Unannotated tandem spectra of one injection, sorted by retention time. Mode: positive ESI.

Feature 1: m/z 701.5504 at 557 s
333.2068 (0.03)
341.2765 (0.02)
341.3062 (1.00)
369.3518 (0.08)
370.3546 (0.03)
397.3307 (0.03)
579.5409 (0.04)
581.5479 (0.06)
603.5194 (0.03)
635.6040 (0.04)
656.1714 (0.14)
661.6179 (0.04)
681.6043 (0.14)
696.5997 (0.10)
698.1815 (0.05)
698.5507 (0.03)
698.6348 (0.53)
701.5560 (0.84)

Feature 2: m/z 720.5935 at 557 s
147.1167 (0.03)
161.1316 (0.04)
317.2102 (0.03)
333.2047 (0.03)
335.2217 (0.05)
341.3060 (0.20)
369.3521 (0.92)
579.5372 (0.16)
603.5221 (0.03)
656.1745 (0.04)
681.6064 (0.03)
683.5425 (0.04)
698.1956 (0.04)
698.6310 (0.13)
701.5487 (1.00)
701.6041 (0.82)
703.5746 (0.07)
720.5914 (0.59)

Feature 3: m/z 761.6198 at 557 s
59.0633 (0.10)
184.0731 (0.23)
185.0751 (0.04)
369.2408 (0.04)
369.3519 (0.12)
449.2919 (0.02)
579.5328 (0.06)
676.5897 (0.08)
701.5443 (0.05)
701.5968 (0.12)
701.6561 (0.02)
702.5808 (0.03)
719.5924 (0.03)
720.5928 (0.16)
737.4884 (0.02)
737.5943 (1.00)
737.7253 (0.04)

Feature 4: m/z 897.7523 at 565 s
179.1426 (0.01)
277.2169 (0.03)
603.5337 (0.10)
615.4998 (0.18)
617.5173 (0.01)
641.5091 (0.01)
703.5826 (0.01)
709.5536 (0.02)
745.5502 (0.01)
745.6262 (0.27)
894.9081 (0.01)
897.7555 (1.00)

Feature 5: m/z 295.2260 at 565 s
59.0630 (0.02)
116.9683 (0.21)
134.9773 (0.04)
135.1188 (0.02)
152.9889 (0.02)
179.1429 (0.07)
195.0355 (0.97)
237.0830 (1.00)
277.2156 (0.12)
295.2251 (0.03)

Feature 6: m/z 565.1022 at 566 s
195.0360 (0.30)
237.0833 (0.08)
268.9503 (0.03)
310.9964 (0.05)
329.0081 (0.13)
353.0442 (0.03)
371.0554 (1.00)

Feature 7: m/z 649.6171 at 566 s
311.2957 (0.06)
340.3581 (0.10)
371.0557 (0.06)
624.6301 (1.00)
649.6131 (0.85)

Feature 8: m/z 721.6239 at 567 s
59.0629 (0.08)
451.2184 (0.03)
624.6351 (0.03)
649.5743 (0.03)
649.6146 (0.08)
650.6155 (0.05)
685.5513 (0.31)
689.5988 (1.00)
721.6262 (0.72)

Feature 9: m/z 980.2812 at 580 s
299.0620 (0.03)
355.0711 (0.05)
429.0896 (0.07)
503.1064 (0.05)
786.5996 (0.04)
821.6649 (1.00)
980.2803 (0.67)

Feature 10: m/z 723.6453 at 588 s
59.0629 (0.10)
165.0923 (0.10)
205.1246 (0.03)
219.1432 (0.03)
243.2129 (0.05)
367.3369 (0.18)
369.3534 (0.54)
371.0541 (0.07)
371.2480 (0.03)
385.3432 (0.09)
401.3416 (0.03)
429.3036 (0.03)
429.3749 (1.00)
682.4034 (0.03)
682.5768 (0.03)
682.6201 (0.30)
682.6601 (0.04)
723.6406 (0.36)

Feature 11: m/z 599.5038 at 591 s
237.2221 (0.02)
263.2353 (0.04)
305.1368 (0.02)
311.2554 (0.03)
337.2767 (0.02)
445.0206 (0.02)
547.4703 (0.80)
597.3020 (0.03)
597.4885 (0.77)
599.5038 (1.00)

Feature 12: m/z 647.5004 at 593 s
131.0874 (0.04)
145.1078 (0.04)
203.1804 (0.03)
217.0158 (0.09)
255.2087 (0.06)
259.0715 (0.14)
269.2307 (0.06)
361.2703 (0.20)
361.2867 (0.04)
453.0923 (0.25)
647.5025 (1.00)

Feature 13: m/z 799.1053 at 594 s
217.0178 (0.54)
393.0357 (0.02)
411.0477 (1.00)
587.0602 (0.08)
605.0756 (0.34)
691.6602 (0.20)
731.6522 (0.50)
781.0842 (0.02)
799.1033 (0.17)

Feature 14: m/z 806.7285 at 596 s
184.0732 (0.04)
507.4409 (0.02)
509.4573 (0.04)
521.4535 (0.02)
533.4547 (0.03)
535.4717 (0.05)
547.4723 (0.05)
561.4877 (0.04)
573.4870 (1.00)
806.7221 (0.35)

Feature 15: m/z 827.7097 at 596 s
184.0736 (0.04)
507.4427 (0.05)
509.4557 (0.09)
521.4531 (0.03)
533.4539 (0.06)
535.4742 (0.11)
547.4697 (0.09)
549.4908 (0.05)
561.4890 (0.08)
571.4694 (0.03)
573.4865 (0.72)
575.5051 (0.05)
599.5023 (0.03)
806.5714 (0.27)
806.7241 (0.44)
809.6957 (0.03)
825.1027 (0.02)
827.7139 (1.00)

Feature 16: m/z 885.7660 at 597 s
59.0633 (0.06)
561.4887 (0.11)
573.4866 (0.02)
585.4859 (0.03)
587.4996 (0.03)
597.4855 (0.02)
599.5032 (0.02)
601.5182 (0.01)
611.5048 (0.02)
623.5047 (0.02)
865.7288 (0.05)
875.7100 (0.19)
882.7534 (0.56)
885.7610 (1.00)

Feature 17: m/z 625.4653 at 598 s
173.1381 (0.04)
177.0392 (0.03)
195.0333 (0.02)
203.0898 (0.03)
217.2016 (0.02)
237.0835 (0.08)
259.1167 (0.03)
263.2441 (0.02)
285.1704 (0.17)
303.1816 (0.12)
339.2838 (0.04)
431.1078 (0.04)
571.4727 (1.00)
625.4724 (0.67)

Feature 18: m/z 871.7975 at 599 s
261.2219 (0.06)
571.4717 (0.14)
572.4755 (0.27)
573.4874 (0.60)
574.4905 (1.00)
575.5029 (0.36)
576.5062 (0.65)
597.4874 (0.17)
598.4915 (0.37)
599.5037 (0.37)
600.5064 (0.77)
601.5181 (0.07)
602.5222 (0.14)
836.7231 (0.12)
853.7292 (0.10)
854.7322 (0.83)
863.7126 (0.07)
868.9984 (0.07)

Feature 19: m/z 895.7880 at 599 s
547.4725 (0.22)
548.4751 (0.13)
549.4876 (1.00)
550.4911 (0.76)
573.4885 (0.35)
574.4909 (0.29)
575.5034 (0.15)
576.5057 (0.10)
595.4745 (0.13)
596.4756 (0.09)
621.4865 (0.22)
622.4909 (0.20)
623.5021 (0.22)
624.5068 (0.21)
649.5190 (0.11)
650.5229 (0.11)
877.7314 (0.12)
878.7341 (0.37)

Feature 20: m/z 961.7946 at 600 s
59.0634 (0.03)
876.7064 (0.05)
901.7241 (0.04)
903.7274 (0.02)
937.7937 (0.17)
952.7441 (1.00)
961.7945 (0.55)

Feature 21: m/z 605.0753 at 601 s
217.0178 (0.13)
411.0460 (0.10)
599.5053 (1.00)

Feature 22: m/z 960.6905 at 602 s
263.2380 (0.04)
311.2385 (0.02)
313.2554 (0.03)
337.2767 (0.08)
339.2910 (0.05)
599.5053 (0.83)
601.5196 (1.00)
623.5040 (0.10)
625.5208 (0.31)
627.5327 (0.03)
647.5052 (0.29)
649.5197 (0.63)
875.7126 (0.14)
902.7335 (0.08)
911.7463 (0.02)
929.7614 (0.19)
946.7888 (0.55)
960.6896 (0.28)

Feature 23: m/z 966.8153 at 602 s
88.0770 (0.03)
337.2718 (0.02)
599.5037 (0.23)
601.5202 (0.30)
603.5325 (0.09)
623.5101 (0.03)
625.5248 (0.10)
627.5350 (0.02)
647.5019 (0.09)
649.5231 (0.18)
875.7081 (0.34)
902.7315 (0.16)
929.7599 (0.07)
946.7917 (0.23)
949.7897 (0.02)
960.6851 (0.39)
960.8027 (0.14)
966.8145 (1.00)

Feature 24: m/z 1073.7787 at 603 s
195.0361 (0.22)
339.2921 (0.05)
623.5056 (0.12)
625.5219 (0.25)
647.5042 (0.02)
649.5205 (0.35)
671.5023 (0.06)
953.7661 (0.07)
970.7905 (1.00)
1073.7742 (0.23)

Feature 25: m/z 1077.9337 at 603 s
184.0733 (0.14)
195.0356 (0.06)
339.2885 (0.01)
623.5063 (0.03)
625.5214 (0.05)
649.5181 (0.07)
671.5023 (0.01)
795.6821 (0.02)
890.8190 (0.01)
953.7667 (0.02)
970.7877 (0.34)
1059.9408 (0.02)
1073.3438 (0.05)
1073.6749 (0.01)
1073.7679 (0.12)
1073.9109 (0.20)
1077.9323 (1.00)

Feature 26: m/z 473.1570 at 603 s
116.9684 (0.04)
139.0765 (0.02)
165.0538 (0.03)
165.0911 (0.03)
179.1154 (0.03)
195.0358 (0.62)
237.0831 (1.00)
279.0937 (0.06)
289.2903 (0.07)
307.3005 (0.10)
359.0298 (0.04)
399.3659 (0.04)
403.3644 (0.03)
409.3543 (0.03)
417.3768 (0.04)
427.3579 (0.10)
445.3676 (0.70)
473.1616 (0.12)

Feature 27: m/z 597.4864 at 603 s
147.1154 (0.01)
163.1469 (0.01)
195.0356 (0.22)
237.0827 (0.36)
279.0947 (0.02)
307.3008 (0.02)
311.2588 (0.04)
337.2714 (0.02)
339.2887 (0.01)
417.3834 (0.02)
427.3466 (0.01)
427.3618 (0.02)
445.3687 (0.20)
473.1601 (0.04)
473.1886 (0.01)
473.3355 (0.01)
595.6103 (0.02)
597.4878 (1.00)

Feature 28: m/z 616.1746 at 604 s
195.0361 (0.06)
237.0839 (0.12)
311.2578 (0.04)
337.2734 (0.04)
445.3666 (0.10)
557.1622 (0.09)
597.4879 (1.00)
616.1756 (0.89)

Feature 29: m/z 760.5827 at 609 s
184.0729 (0.18)
339.2886 (0.08)
575.5016 (0.22)
623.5021 (0.36)
625.5161 (1.00)
760.5829 (0.60)

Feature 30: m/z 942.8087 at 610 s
59.0637 (0.02)
88.0776 (0.05)
264.2698 (0.05)
339.2915 (0.02)
589.5160 (0.09)
612.6113 (0.07)
613.5199 (0.04)
625.5156 (0.02)
635.4968 (0.01)
649.5079 (0.02)
901.7221 (0.02)
901.7467 (0.01)
913.7980 (0.30)
915.7902 (0.49)
916.8494 (0.24)
917.7560 (0.02)
934.7816 (0.58)
942.8162 (1.00)

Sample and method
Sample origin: Mus musculus
Study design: Agouti mouse dams were fed control, Mediterranean or western diets before and during pregnancy and lactation. Plasma lipidomics of offspring at about 10 months of age tests whether prenatal diet changes lipid composition and metabolic risk.
This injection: treatment: control diet (maternal); material: plasma; method: QTOF positive mode; time: 10.4 months of age
Data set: Metabolomics Workbench ST000779 - GNPS - Lipidomics pilot project for mice exposure to bisphenol A and high fat diets
